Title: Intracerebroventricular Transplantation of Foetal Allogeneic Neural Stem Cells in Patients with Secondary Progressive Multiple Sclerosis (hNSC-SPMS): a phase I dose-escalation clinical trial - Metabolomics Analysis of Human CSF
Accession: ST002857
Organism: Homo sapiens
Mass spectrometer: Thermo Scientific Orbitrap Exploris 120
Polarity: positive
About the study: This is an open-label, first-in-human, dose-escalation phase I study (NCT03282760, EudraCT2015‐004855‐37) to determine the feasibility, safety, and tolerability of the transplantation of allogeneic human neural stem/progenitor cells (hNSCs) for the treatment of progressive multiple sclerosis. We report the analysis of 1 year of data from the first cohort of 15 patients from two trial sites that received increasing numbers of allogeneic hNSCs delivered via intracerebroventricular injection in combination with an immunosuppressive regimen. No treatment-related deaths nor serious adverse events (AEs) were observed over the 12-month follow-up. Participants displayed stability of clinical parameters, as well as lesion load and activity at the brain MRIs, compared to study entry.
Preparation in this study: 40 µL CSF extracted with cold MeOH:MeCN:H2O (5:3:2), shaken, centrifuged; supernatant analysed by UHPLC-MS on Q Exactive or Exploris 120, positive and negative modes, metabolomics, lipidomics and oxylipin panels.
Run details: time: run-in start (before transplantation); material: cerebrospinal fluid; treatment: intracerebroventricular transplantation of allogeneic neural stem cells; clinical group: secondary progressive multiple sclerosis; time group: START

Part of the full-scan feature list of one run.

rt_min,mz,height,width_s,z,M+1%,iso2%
3.78,415.0368,9.6e4,5,-,-,-
3.78,367.2456,8.0e4,1,-,-,-
3.79,469.3502,7.2e5,2,1,23,-
3.79,934.2229,4.1e5,3,1,40,-
3.79,676.8643,3.7e5,2,-,-,-
3.79,135.0030,1.9e5,2,-,-,-
3.79,563.1260,1.5e5,3,-,-,-
3.79,819.2587,1.4e5,2,-,-,-
3.79,610.1854,7.6e4,1,-,-,-
3.79,595.2226,9.0e5,3,1,44,26
3.79,628.1952,6.6e5,12,1,64,55
3.79,88.1122,5.5e5,2,-,-,-
3.79,69.0447,5.2e5,2,-,-,-
3.79,536.1652,4.2e5,2,-,-,-
3.79,130.1591,4.0e5,2,-,-,-
3.79,537.1664,2.4e5,2,1,45,-
3.79,118.1228,2.2e5,2,-,-,-
3.79,84.0809,2.1e5,7,-,-,-
3.79,317.9027,2.0e5,1,-,-,-
3.79,481.8728,1.9e5,1,-,-,-
3.79,242.9254,1.5e5,1,-,-,-
3.79,818.2568,1.4e5,1,-,-,-
3.79,132.0033,1.2e5,1,-,-,-
3.79,372.8818,8.4e5,1,-,-,-
3.79,123.9645,8.2e5,1,-,-,-
3.79,945.2002,6.8e5,1,1,86,79
3.79,543.1005,5.8e5,3,1,53,-
3.79,230.1401,5.7e5,1,-,-,-
3.79,103.9555,5.2e5,1,-,-,-
3.79,213.1418,3.1e5,1,-,-,-
3.79,165.1134,2.5e5,1,-,-,-
3.79,649.1247,2.2e5,4,-,-,-
3.79,145.9798,1.9e5,2,-,-,-
3.79,360.3192,9.4e4,2,-,-,-
3.79,343.2117,7.5e4,1,-,-,-
3.80,167.0122,5.6e5,1,-,-,-
3.80,209.9460,4.5e5,2,-,-,-
3.80,83.0376,3.8e5,3,-,-,-
3.80,354.9322,3.6e5,2,-,-,-
3.80,314.8498,3.5e5,2,-,-,-
3.80,357.8767,2.7e5,1,-,-,-
3.80,450.8249,2.6e5,2,-,-,-
3.80,382.8372,1.8e5,2,-,-,-
3.80,228.0076,1.7e5,2,-,-,-
3.80,298.0820,1.6e5,11,-,-,-
3.80,289.8893,9.2e5,1,-,-,-
3.80,185.9834,8.7e5,2,-,-,-
3.80,95.0440,7.1e5,2,-,-,-
3.80,94.5470,6.5e5,1,-,-,-
3.80,112.5166,5.6e5,2,-,-,-
3.80,391.0913,5.5e5,1,-,-,-
3.80,119.5281,5.3e5,3,-,-,-
3.80,101.5090,5.2e5,3,-,-,-
3.80,813.1258,4.9e5,2,1,72,64
3.80,123.0405,4.5e5,1,-,-,-
3.80,142.9912,4.5e5,2,-,-,-
3.80,406.5681,4.4e5,1,-,-,-
3.80,291.8849,4.1e5,2,-,-,-
3.80,101.0118,3.9e5,1,-,-,-
3.80,94.5456,3.8e5,2,-,-,-
3.80,429.0800,3.5e5,1,2,81,-
3.80,133.5301,3.4e5,3,-,-,-
3.80,114.5585,3.4e5,1,-,-,-
3.80,83.5359,3.3e5,1,-,-,-
3.80,428.5793,3.1e5,2,-,-,-
3.80,331.9144,2.7e5,2,-,-,-
3.80,304.9167,2.5e5,2,-,-,-
3.80,120.5257,2.5e5,4,-,-,-
3.80,427.5795,2.3e5,2,-,-,-
3.80,211.0106,2.0e5,2,-,-,-
3.80,334.0463,1.7e5,5,-,-,-
3.80,187.9814,1.6e5,2,-,-,-
3.80,409.8201,1.4e5,1,-,-,-
3.81,132.0353,8.9e5,2,-,-,-
3.81,112.9670,8.9e5,2,-,-,-
3.81,330.9158,8.8e5,2,-,-,-
3.81,286.8920,7.4e5,2,-,-,-
3.81,271.9166,7.3e5,2,-,-,-
3.81,158.9861,6.9e5,5,-,-,-
3.81,226.0121,6.1e5,2,-,-,-
3.81,167.9864,5.9e5,2,-,-,-
3.81,100.0141,5.2e5,3,-,-,-
3.81,185.9970,5.1e5,2,-,-,-
3.81,327.9186,4.1e5,2,-,-,-
3.81,333.0476,4.0e5,2,-,-,-
3.81,133.0330,3.9e5,2,-,-,-
3.81,92.5036,3.7e5,2,-,-,-
3.81,154.4857,3.4e5,1,-,-,-
3.81,143.9809,3.3e5,2,-,-,-
3.81,359.8188,3.2e5,3,-,-,-
3.81,336.3262,3.0e5,2,-,-,-
3.81,407.7559,3.0e5,3,-,-,-
3.81,157.9885,3.0e5,2,-,-,-
3.81,434.0261,3.0e5,1,-,-,-
3.81,332.9113,2.8e5,1,-,-,-
3.81,420.2901,2.8e5,3,-,-,-
3.81,313.9289,2.8e5,4,-,-,-
3.81,399.0800,2.7e5,2,-,-,-
3.81,113.5185,2.7e5,3,-,-,-
3.81,208.0152,2.7e5,2,-,-,-
3.81,399.5803,2.4e5,1,-,-,-
3.81,406.0688,2.4e5,2,-,-,-
3.81,118.0294,2.0e5,3,-,-,-
3.81,155.9745,1.9e5,5,-,-,-
3.81,92.0063,1.9e5,3,-,-,-
3.81,521.1185,1.9e5,5,-,-,-
3.81,312.9432,1.8e5,2,-,-,-
3.81,435.0255,1.8e5,1,-,-,-
3.81,174.9989,1.7e5,2,-,-,-
3.81,245.9558,1.7e5,2,-,-,-
3.81,101.0103,1.6e5,5,-,-,-
3.81,427.2976,1.5e5,2,-,-,-
3.81,434.3059,9.3e5,2,-,-,-
3.81,285.8936,8.6e5,3,-,-,-
3.81,200.0005,7.2e5,4,-,-,-
3.81,142.9591,5.9e5,4,-,-,-
3.81,302.9162,5.8e5,5,-,-,-
3.81,97.9689,5.5e5,3,-,-,-
3.81,117.9596,4.8e5,6,-,-,-
3.81,169.9774,4.6e5,3,-,-,-
3.81,200.9724,4.5e5,8,-,-,-
3.81,108.5178,4.4e5,2,-,-,-
3.81,433.2976,4.1e5,2,2,46,-
3.81,131.0217,3.8e5,2,-,-,-
3.81,78.9990,3.7e5,2,-,-,-
3.81,538.1454,3.5e5,3,1,44,-
3.81,246.8623,3.4e5,2,-,-,-
3.81,213.9463,3.4e5,3,-,-,-
3.81,355.8763,3.2e5,2,-,-,-
3.81,130.0350,3.1e5,3,-,-,-
3.81,161.9952,2.9e5,3,-,-,-
3.81,147.9705,2.8e5,2,-,-,-
3.81,158.9722,2.8e5,1,-,-,-
3.81,261.4652,2.5e5,5,-,-,-
3.81,143.9968,2.4e5,2,-,-,-
3.81,399.7643,2.4e5,2,-,-,-
3.81,100.9320,2.3e5,2,-,-,-
3.81,300.9207,2.1e5,4,-,-,-
3.81,104.0305,2.1e5,1,-,-,-
3.81,405.8245,2.1e5,2,-,-,-
3.81,591.0690,2.0e5,3,-,-,-
3.81,261.8897,2.0e5,3,-,-,-
3.81,113.5280,1.9e5,2,-,-,-
3.81,433.8195,1.9e5,1,-,-,-
3.81,189.4893,1.8e5,4,-,-,-
3.81,121.0234,1.6e5,1,-,-,-
3.81,364.7977,1.5e5,2,-,-,-
3.81,272.9025,1.5e5,2,-,-,-
3.81,313.8938,1.5e5,2,-,-,-
3.81,221.9939,1.4e5,6,-,-,-
3.81,160.9837,1.4e5,2,-,-,-
3.81,466.1281,1.2e5,3,-,-,-
3.82,137.9875,9.3e5,3,-,-,-
3.82,224.0117,9.0e5,3,-,-,-
3.82,194.9751,7.8e5,2,-,-,-
3.82,234.1320,7.4e5,4,2,43,-
3.82,200.9957,6.0e5,5,-,-,-
3.82,336.9098,4.9e5,2,-,-,-
3.82,102.5358,4.3e5,4,-,-,-
3.82,248.1476,4.3e5,2,-,-,-
3.82,115.5162,3.5e5,1,-,-,-
3.82,117.5302,3.4e5,5,-,-,-
3.82,114.5189,3.2e5,3,-,-,-
3.82,296.5382,3.2e5,4,-,-,-
3.82,120.0256,2.9e5,3,-,-,-
3.82,196.9936,2.7e5,2,-,-,-
3.82,340.9056,2.6e5,2,-,-,-
3.82,535.1705,2.4e5,10,-,-,-
3.82,249.9573,1.9e5,3,-,-,-
3.82,118.0165,1.8e5,4,-,-,-
3.82,788.6174,1.7e5,4,-,-,-
3.82,175.9805,6.2e5,2,-,-,-
3.82,129.5358,6.2e5,2,-,-,-
3.82,151.9497,5.8e5,2,-,-,-
3.82,175.4918,4.6e5,2,-,-,-
3.82,295.8831,4.4e5,2,-,-,-
3.82,107.0199,3.9e5,2,-,-,-
3.82,150.9959,3.9e5,4,-,-,-
3.82,333.5474,3.8e5,2,-,-,-
3.82,338.9066,3.8e5,2,-,-,-
3.82,155.9874,3.7e5,4,-,-,-
3.82,421.7715,3.6e5,2,2,41,-
3.82,168.9987,3.3e5,4,-,-,-
3.82,234.4595,3.1e5,3,-,-,-
3.82,177.9814,3.0e5,2,-,-,-
3.82,140.9513,2.8e5,4,-,-,-
3.82,125.5356,2.8e5,4,-,-,-
3.82,95.0030,2.4e5,2,-,-,-
3.82,213.0112,2.4e5,2,-,-,-
3.82,121.9580,2.3e5,2,-,-,-
3.82,222.0324,2.1e5,3,-,-,-
3.82,130.9583,2.0e5,2,-,-,-
3.82,420.7917,1.9e5,2,-,-,-
3.82,254.6452,1.8e5,4,-,-,-
3.82,272.9140,1.8e5,3,-,-,-
3.82,160.9696,1.6e5,5,-,-,-
3.82,127.9795,1.5e5,5,-,-,-
3.83,196.0168,7.4e5,4,-,-,-
3.83,104.5072,7.0e5,2,-,-,-
3.83,326.9202,6.9e5,3,-,-,-
